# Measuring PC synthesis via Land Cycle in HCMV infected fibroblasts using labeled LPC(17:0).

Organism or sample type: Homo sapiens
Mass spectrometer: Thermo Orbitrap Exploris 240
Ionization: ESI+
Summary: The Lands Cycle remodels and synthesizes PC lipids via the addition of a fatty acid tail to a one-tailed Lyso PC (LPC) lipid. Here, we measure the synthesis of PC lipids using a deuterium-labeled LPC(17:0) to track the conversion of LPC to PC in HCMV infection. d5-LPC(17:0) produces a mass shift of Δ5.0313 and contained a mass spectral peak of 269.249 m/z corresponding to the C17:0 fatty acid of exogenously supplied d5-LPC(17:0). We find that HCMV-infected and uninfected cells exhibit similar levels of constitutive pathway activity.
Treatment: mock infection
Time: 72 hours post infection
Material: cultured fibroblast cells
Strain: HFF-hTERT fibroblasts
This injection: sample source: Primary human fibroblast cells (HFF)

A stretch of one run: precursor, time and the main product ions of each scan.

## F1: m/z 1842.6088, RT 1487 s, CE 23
strong (>30%): 168.5652 459.9605 429.9758 413.7035 252.9490 470.1671 401.4506 210.7105 189.9088 237.5815

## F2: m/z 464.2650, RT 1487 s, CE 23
strong (>30%): 59.0172 122.9554 282.2375 283.0855 302.0251 172.1488 63.9611 87.0837

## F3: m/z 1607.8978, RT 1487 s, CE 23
strong (>30%): 1005.1361 989.3469 1257.5211 851.3140 152.8214 183.9596 962.5978 195.6400 196.0630 243.8348 249.8276 245.9811 235.1991

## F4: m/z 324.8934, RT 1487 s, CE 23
strong (>30%): 153.3978 119.4987 99.0766 166.5095 247.0893 147.6749 154.2695 98.4542 150.3862 239.4367

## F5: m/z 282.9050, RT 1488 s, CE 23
strong (>30%): 132.0827 70.0769 264.8366

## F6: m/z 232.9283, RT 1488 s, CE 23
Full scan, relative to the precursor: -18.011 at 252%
strong (>30%): 200.9584 128.0241 72.9238

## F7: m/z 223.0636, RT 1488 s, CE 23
strong (>30%): 223.0636
medium (5-30%): 127.0037

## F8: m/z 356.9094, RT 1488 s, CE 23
strong (>30%): 73.0467 287.0067 285.0093 115.1522 209.9371 56.0453

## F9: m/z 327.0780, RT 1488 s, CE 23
strong (>30%): 327.0781 299.0461 136.1796 211.9564 268.9347 248.8470 90.0641

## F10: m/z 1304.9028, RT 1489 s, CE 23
strong (>30%): 949.0746 395.0081 667.9391 602.5487

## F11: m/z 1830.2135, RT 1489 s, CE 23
strong (>30%): 1181.9470 437.8973 179.1401 243.0012 195.7614

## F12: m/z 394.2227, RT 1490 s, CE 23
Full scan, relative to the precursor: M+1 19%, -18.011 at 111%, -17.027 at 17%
strong (>30%): 110.9791 334.6602 187.9669 270.2932 154.9241 154.1917

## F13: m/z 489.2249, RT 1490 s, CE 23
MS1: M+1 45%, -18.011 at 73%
strong (>30%): 489.2261
medium (5-30%): 418.9970 155.8070 375.7204

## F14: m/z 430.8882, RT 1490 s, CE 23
strong (>30%): 360.0289 361.0273 359.0294 67.9057 100.9979 212.7970

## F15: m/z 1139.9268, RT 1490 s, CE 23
strong (>30%): 125.8848 635.7018 458.4220 130.8552 434.3541

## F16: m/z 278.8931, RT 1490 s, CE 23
strong (>30%): 56.9077 214.2332 87.9942 228.1105

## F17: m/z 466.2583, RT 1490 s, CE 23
strong (>30%): 196.0319 243.9125 62.0047 166.1938 105.8563 207.0850

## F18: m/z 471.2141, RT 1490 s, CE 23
strong (>30%): 471.2148 180.8268
medium (5-30%): 256.8976 364.9090 277.0163 245.9693 288.9704 144.8182

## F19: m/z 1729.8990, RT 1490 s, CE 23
strong (>30%): 1422.9071 581.0402 719.9564 159.2617 246.6771

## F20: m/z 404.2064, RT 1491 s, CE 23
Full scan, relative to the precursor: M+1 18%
strong (>30%): 145.2308 335.9320 282.3951 76.3723 83.5962 108.5610 63.7379 113.6198 82.5612 66.2400 55.3005

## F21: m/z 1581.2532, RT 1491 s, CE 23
strong (>30%): 1450.5582 167.2172 217.9244 650.0161 282.9535 964.4144 209.7858

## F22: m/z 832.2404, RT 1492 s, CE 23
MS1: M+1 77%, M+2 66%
strong (>30%): 355.0700
medium (5-30%): 299.0623 221.0845 239.0953 415.0372 281.0509 107.9669 290.0248 429.0874 503.1084 565.1514 170.9754 195.0109 165.1838

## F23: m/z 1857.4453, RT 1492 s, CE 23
strong (>30%): 961.9293 386.6624 368.4720 369.2147

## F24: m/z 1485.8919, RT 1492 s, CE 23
strong (>30%): 373.7598 459.1515 199.1768 761.8296 818.5473 480.4427

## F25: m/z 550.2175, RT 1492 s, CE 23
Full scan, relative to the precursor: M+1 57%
strong (>30%): 238.1911 338.2401 60.9366 511.4140 132.0708 224.0440 141.9347 545.1578

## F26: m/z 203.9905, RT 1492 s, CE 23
strong (>30%): 203.9904
medium (5-30%): 88.9784 88.0894 127.0174 177.8176

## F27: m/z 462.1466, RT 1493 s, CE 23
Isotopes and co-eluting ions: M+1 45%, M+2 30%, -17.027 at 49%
strong (>30%): 203.0856
medium (5-30%): 279.7509 51.5859 76.7774 72.7943 63.5150 86.7383 74.6808 65.1325 145.8862 51.6950

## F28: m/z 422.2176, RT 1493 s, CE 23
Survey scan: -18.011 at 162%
strong (>30%): 270.0532 310.6682 277.3239 75.9366

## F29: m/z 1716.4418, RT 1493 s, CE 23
strong (>30%): 1346.5371 946.5132 558.9984 272.9974 176.8018 316.4511 1388.8196 520.8662

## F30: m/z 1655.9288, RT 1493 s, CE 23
strong (>30%): 881.0061 586.6765 173.0859 276.2841 262.3828 250.4866 225.2224 338.7476

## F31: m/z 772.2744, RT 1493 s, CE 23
strong (>30%): 449.3454 563.9527 727.8151 216.9974 106.9952 270.9217

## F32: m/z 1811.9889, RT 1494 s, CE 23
strong (>30%): 403.1027 1368.9646 192.4757 570.0675 309.6778 201.0466 1033.7466 326.2087 681.0409

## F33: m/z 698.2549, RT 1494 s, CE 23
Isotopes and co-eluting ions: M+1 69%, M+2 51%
strong (>30%): 369.1233 239.0949 295.1032 588.2608 312.2952 537.4372 94.9623 162.1901 306.0455

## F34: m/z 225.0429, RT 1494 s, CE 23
strong (>30%): 225.0424 201.0674 219.0181
medium (5-30%): 92.9914 63.8969

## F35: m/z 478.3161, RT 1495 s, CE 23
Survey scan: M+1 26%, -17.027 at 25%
strong (>30%): 202.0888 275.0915 68.9380 58.0676 196.9127 77.9453 190.9108 250.7388

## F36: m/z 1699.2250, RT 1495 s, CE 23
strong (>30%): 1105.5901 192.6339 995.3412 176.5971 513.5809 1430.7256 289.8671 829.4849 187.5338

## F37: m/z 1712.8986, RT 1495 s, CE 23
strong (>30%): 1662.5685 839.5387 1298.1112 778.7473 411.8744 182.5913 1227.7693 845.8107 160.6988 471.1574 782.2235 528.8372

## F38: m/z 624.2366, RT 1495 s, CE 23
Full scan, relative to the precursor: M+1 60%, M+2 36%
strong (>30%): 295.1063 195.9277 431.4118 248.9457 201.2158 203.7915

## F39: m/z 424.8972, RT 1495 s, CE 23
strong (>30%): 132.1129 391.3532 273.1461 374.3660

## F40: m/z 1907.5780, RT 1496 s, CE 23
strong (>30%): 1029.6694 290.0573 214.6134 1245.8165 477.6046 821.9930 1004.1807 242.1666 183.1934 318.4953

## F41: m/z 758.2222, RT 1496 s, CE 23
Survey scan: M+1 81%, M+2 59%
strong (>30%): 299.0617 503.1072 429.0881 415.0365 359.0287 355.0695
medium (5-30%): 281.0505 221.0846 239.0950 149.0450 341.0167 369.1231 167.0551 225.0431 758.2203 728.2007
weak (<5%): 295.1035 707.4451

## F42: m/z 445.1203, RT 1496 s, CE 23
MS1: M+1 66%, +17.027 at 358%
strong (>30%): 359.0280 395.5308 358.3272 87.3789 104.4193 127.0956 368.5122 71.1550 76.6151 73.5661 128.3978

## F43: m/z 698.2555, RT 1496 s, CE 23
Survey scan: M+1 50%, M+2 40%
strong (>30%): 401.4785 549.6030 421.5078 328.1187 507.0679 438.8953 530.0488 97.9600 398.2039

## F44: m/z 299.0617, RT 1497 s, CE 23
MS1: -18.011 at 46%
strong (>30%): 299.0618 81.9460 288.3181 107.0898

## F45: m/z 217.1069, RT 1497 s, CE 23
strong (>30%): 217.1066 155.0705
medium (5-30%): 210.1468 130.9984 127.8363

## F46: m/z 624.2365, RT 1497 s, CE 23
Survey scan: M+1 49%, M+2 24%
strong (>30%): 315.7064 578.2341 90.0233 252.1222

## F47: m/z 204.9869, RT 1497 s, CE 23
strong (>30%): 204.9871
medium (5-30%): 88.9780 70.0979 108.0366

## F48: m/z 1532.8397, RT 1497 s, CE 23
strong (>30%): 150.6630 237.3472 883.3983 1376.7158 254.7483 310.6714 335.5921 180.8119 396.6205 192.7016

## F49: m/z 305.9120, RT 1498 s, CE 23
strong (>30%): 84.5144 125.8066 272.4214 264.6363 98.5675 79.3828 58.1212 53.1198 276.8889 178.5701

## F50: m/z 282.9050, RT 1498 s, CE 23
strong (>30%): 203.9031 196.0351 207.9235 278.0655

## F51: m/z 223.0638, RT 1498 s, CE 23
strong (>30%): 223.0635
medium (5-30%): 160.8038 53.8940 58.9140 119.8983 220.8011 132.8937 85.9809

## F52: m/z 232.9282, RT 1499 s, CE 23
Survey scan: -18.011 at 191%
strong (>30%): 120.3653 71.5521 147.4731 104.7850

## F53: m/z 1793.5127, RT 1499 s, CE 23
strong (>30%): 1525.2006 1684.6609 1267.8270 182.5003 626.3435 180.0061 1401.5162 229.4485 218.3639

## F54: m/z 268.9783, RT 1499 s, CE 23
strong (>30%): 237.8122 65.9404 88.0652 86.0001

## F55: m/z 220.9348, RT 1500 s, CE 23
strong (>30%): 90.9765
medium (5-30%): 113.6366 129.1252 49.4891 133.6773 127.5176

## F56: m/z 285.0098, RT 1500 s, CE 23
strong (>30%): 152.1895 257.0458

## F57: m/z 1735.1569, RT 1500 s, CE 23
strong (>30%): 1362.7128 1680.1680 1040.3616 260.1007 262.4617 337.1060 228.9366 209.7822

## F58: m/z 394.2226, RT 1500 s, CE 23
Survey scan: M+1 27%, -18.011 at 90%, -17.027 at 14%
strong (>30%): 90.8973 115.0675 71.9161 355.2255

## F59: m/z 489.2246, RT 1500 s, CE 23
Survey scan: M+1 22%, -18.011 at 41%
strong (>30%): 489.2249
medium (5-30%): 228.9316 417.7268 371.3488 69.9859 133.8758 296.8279

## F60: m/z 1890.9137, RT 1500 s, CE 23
strong (>30%): 168.7174 472.1902 227.4374 1376.4032 285.1376 205.7676

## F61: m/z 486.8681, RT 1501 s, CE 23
strong (>30%): 92.3630 69.4367 72.6161 241.3956 86.6466 219.7012 154.5724 193.9982 153.9071 193.9169 82.2531

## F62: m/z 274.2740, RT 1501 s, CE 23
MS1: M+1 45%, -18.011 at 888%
strong (>30%): 274.2739 203.0852
medium (5-30%): 208.7719 56.9498 85.9382

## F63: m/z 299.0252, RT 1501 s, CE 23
strong (>30%): 136.9458 79.1151 62.0541 62.0708 271.0450

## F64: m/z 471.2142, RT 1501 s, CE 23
strong (>30%): 471.2155
medium (5-30%): 231.9574 124.5679 138.2167 71.7803 58.1419 56.2157 82.2813 54.6234 64.2714 75.7808

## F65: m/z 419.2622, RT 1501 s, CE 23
strong (>30%): 234.8949 187.9792 218.2752 213.7995

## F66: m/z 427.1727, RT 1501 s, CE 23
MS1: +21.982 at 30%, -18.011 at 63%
strong (>30%): 427.1740
medium (5-30%): 209.5106 158.3052 109.4371 74.4503 226.6848 201.8700 69.1813 294.1025 71.3182 61.4773 71.3461 83.6426 130.4951 86.3959 168.6833

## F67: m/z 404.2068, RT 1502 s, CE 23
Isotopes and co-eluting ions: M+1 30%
strong (>30%): 291.1423 342.7154 384.8211 96.0263

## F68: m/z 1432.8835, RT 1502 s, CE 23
strong (>30%): 350.4074 981.4587 229.7489 989.9493 249.9371

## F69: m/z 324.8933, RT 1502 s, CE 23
strong (>30%): 151.0959 101.8374 71.3568 139.0612 286.5829 191.8745 64.5417 68.6210

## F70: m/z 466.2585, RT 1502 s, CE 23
strong (>30%): 292.9001 297.8383 246.9680 200.8653

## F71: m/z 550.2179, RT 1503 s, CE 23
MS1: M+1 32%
strong (>30%): 448.4132 497.5764 323.7082 299.1071 219.2619

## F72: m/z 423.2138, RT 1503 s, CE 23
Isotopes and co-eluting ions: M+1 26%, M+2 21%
strong (>30%): 423.2141
medium (5-30%): 202.0656 403.7521 177.1590 58.0838

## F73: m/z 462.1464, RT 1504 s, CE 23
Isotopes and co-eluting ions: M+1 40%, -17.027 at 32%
strong (>30%): 65.9172 191.0697 348.7983 63.0927 419.7751 138.0315 93.9702 270.9159 52.9646

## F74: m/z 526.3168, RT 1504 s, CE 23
strong (>30%): 428.2506 412.6848 314.1277 318.2321
